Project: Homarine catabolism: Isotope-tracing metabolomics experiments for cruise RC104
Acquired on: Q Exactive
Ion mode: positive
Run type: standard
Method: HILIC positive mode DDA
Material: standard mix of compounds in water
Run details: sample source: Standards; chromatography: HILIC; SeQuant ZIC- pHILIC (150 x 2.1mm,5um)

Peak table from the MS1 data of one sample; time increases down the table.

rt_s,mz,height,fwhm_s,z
788,194.077,6.5e3,21,-
789,294.022,2.3e4,17,-
789,99.531,1.1e4,11,-
789,236.953,7.4e3,19,-
791,215.088,1.8e4,12,-
791,470.003,1.3e4,14,-
791,316.995,1.1e4,8,-
791,180.087,1.1e4,11,-
791,311.966,1.0e4,82,-
791,186.054,7.3e3,13,-
792,324.033,2.8e4,15,-
792,123.394,1.7e4,29,-
792,123.112,1.6e4,19,-
792,517.891,1.4e4,36,-
792,350.017,1.0e4,12,-
792,154.134,7.9e3,7,-
792,283.019,7.5e3,11,-
792,525.893,7.4e3,23,-
792,275.091,7.3e3,14,-
793,375.116,1.1e4,31,-
793,346.950,9.8e3,35,-
795,365.059,2.4e4,13,-
795,167.061,2.2e4,51,-
795,237.001,1.1e4,87,-
795,200.045,9.3e3,60,-
796,315.004,2.0e4,17,-
796,116.011,1.2e4,12,-
796,226.034,1.2e4,78,-
796,202.040,1.1e4,7,-
796,524.896,1.0e4,17,-
796,499.951,9.1e3,25,-
796,164.178,8.6e3,14,-
796,241.022,8.3e3,25,-
796,642.887,7.5e3,10,-
796,143.066,7.1e3,20,-
798,60.058,2.8e4,26,-
798,112.100,1.0e4,14,-
798,300.965,9.3e3,42,-
798,222.112,7.8e3,36,-
798,98.072,7.7e3,17,-
798,355.368,7.2e3,17,-
799,145.985,1.1e4,65,-
799,261.143,8.3e3,13,-
799,118.123,7.9e3,14,-
800,164.106,9.8e3,36,-
800,224.987,8.3e3,8,-
800,104.049,6.5e3,18,-
802,164.981,1.0e4,56,-
802,149.117,9.7e3,40,-
802,138.055,9.4e3,15,-
802,450.006,8.1e3,13,-
802,663.861,7.9e3,14,-
803,428.036,3.1e4,25,-
803,91.055,1.3e4,150,-
803,154.005,1.1e4,81,-
803,575.001,9.8e3,9,-
804,97.001,9.4e3,39,-
804,448.051,8.4e3,13,-
804,290.269,8.2e3,42,-
804,329.964,7.3e3,13,-
806,209.070,1.4e4,126,-
806,240.014,1.1e4,82,-
806,164.034,1.0e4,39,-
806,149.063,1.0e4,15,-
806,208.074,9.8e3,126,-
806,103.087,9.8e3,10,-
806,138.066,7.4e3,13,-
807,234.185,9.8e3,14,-
807,493.030,8.3e3,24,-
809,409.984,1.1e4,47,-
809,384.403,1.0e4,15,-
809,131.082,9.2e3,10,-
809,95.086,8.4e3,8,-
809,73.078,7.7e3,11,-
809,304.248,7.2e3,29,-
810,422.036,2.8e4,11,-
810,99.531,1.5e4,10,-
810,97.040,1.4e4,39,-
810,319.114,1.3e4,8,-
810,162.984,1.3e4,72,-
810,286.985,1.0e4,33,-
810,88.089,9.3e3,52,-
810,314.966,9.2e3,20,-
810,352.259,9.0e3,14,-
810,236.953,6.8e3,19,-
811,558.918,1.0e4,10,-
811,127.017,9.5e3,71,-
811,230.248,9.4e3,33,-
811,418.952,9.2e3,39,-
811,256.976,7.3e3,11,-
811,137.065,6.7e3,13,-
813,74.033,2.0e4,28,-
813,348.942,1.1e4,15,-
813,165.030,9.8e3,53,-
813,241.999,9.0e3,35,-
813,181.163,7.5e3,8,-
813,334.961,6.5e3,22,-
814,280.990,1.2e4,38,-
814,112.062,1.0e4,61,-
814,436.342,9.9e3,19,-
814,186.185,8.6e3,31,-
814,392.931,8.3e3,16,-
814,186.054,8.2e3,10,-
814,589.044,7.7e3,16,-
816,332.964,1.7e4,18,-
816,378.951,1.5e4,22,-
816,229.013,1.4e4,20,-
816,649.882,1.1e4,51,-
816,415.981,1.1e4,52,-
816,316.995,1.0e4,51,-
816,296.978,8.3e3,10,-
816,158.154,7.4e3,23,-
816,392.287,7.3e3,18,-
817,223.075,2.9e4,32,-
817,376.954,2.6e4,23,-
817,168.025,1.0e4,50,-
817,358.201,9.4e3,23,-
817,122.969,8.8e3,7,-
819,278.994,2.5e4,32,-
819,308.962,2.2e4,25,-
819,123.066,1.3e4,37,-
819,498.915,9.4e3,47,-
819,606.893,7.3e3,7,-
820,322.016,2.2e4,25,-
820,142.048,1.9e4,48,-
820,156.032,1.3e4,22,-
820,226.024,8.8e3,18,-
820,182.028,8.3e3,18,-
821,164.611,1.3e4,35,-
821,500.948,8.5e3,16,-
823,251.958,1.2e4,15,-
824,293.985,1.6e4,15,-
824,215.089,1.6e4,15,-
824,242.223,7.8e3,16,-
825,117.102,1.1e4,38,-
825,330.975,9.4e3,32,-
825,185.058,9.4e3,11,-
825,261.143,8.4e3,11,-
825,324.217,8.0e3,29,-
827,123.015,1.6e4,31,-
827,164.028,1.2e4,198,-
827,234.185,1.1e4,21,-
827,354.977,1.0e4,195,-
827,374.962,9.1e3,11,-
827,285.988,7.6e3,11,-
827,254.965,6.7e3,12,-
828,60.058,2.6e4,38,-
828,169.047,1.4e4,83,-
828,344.955,7.4e3,12,-
829,319.114,1.5e4,27,-
829,409.984,7.1e3,33,-
831,301.952,1.1e4,16,-
831,98.072,1.0e4,20,-
831,238.035,7.6e3,11,-
831,232.116,7.0e3,17,-
831,524.897,6.8e3,13,-
832,95.050,3.1e4,6,-
832,308.990,9.7e3,50,-
832,164.106,9.4e3,19,-
832,165.147,9.4e3,23,-
834,140.011,1.1e4,25,-
834,208.170,9.6e3,10,-
834,280.002,9.0e3,43,-
834,134.096,8.1e3,25,-
834,353.981,7.8e3,13,-
835,123.065,1.4e4,33,-
835,219.989,1.1e4,72,-
835,183.081,1.0e4,21,-
835,141.022,9.7e3,48,-
835,141.113,8.7e3,10,-
835,112.100,8.7e3,15,-
835,275.091,8.6e3,13,-
835,126.066,6.7e3,25,-
836,261.037,3.0e4,17,-
836,427.061,2.7e4,20,-
836,243.026,2.3e4,18,-
836,95.086,1.1e4,33,-
836,304.248,9.9e3,25,-
836,283.019,8.8e3,16,-
838,207.005,1.7e4,9,-
838,125.047,1.2e4,35,-
838,71.069,1.0e4,101,-
838,470.003,9.7e3,11,-
838,454.960,9.2e3,9,-
838,225.984,9.2e3,13,-
838,243.207,8.2e3,38,-
839,372.545,2.3e4,22,-
839,766.051,1.8e4,19,-
839,74.531,1.7e4,14,-
839,345.942,1.2e4,79,-
839,117.066,9.7e3,36,-
839,329.964,8.0e3,7,-
841,324.033,3.3e4,18,-
841,570.999,2.8e4,21,1
841,529.972,1.4e4,28,-
841,346.950,1.3e4,36,-
841,497.918,1.2e4,31,-
841,525.893,1.1e4,22,-
841,240.985,9.6e3,11,-
841,508.003,7.4e3,15,-
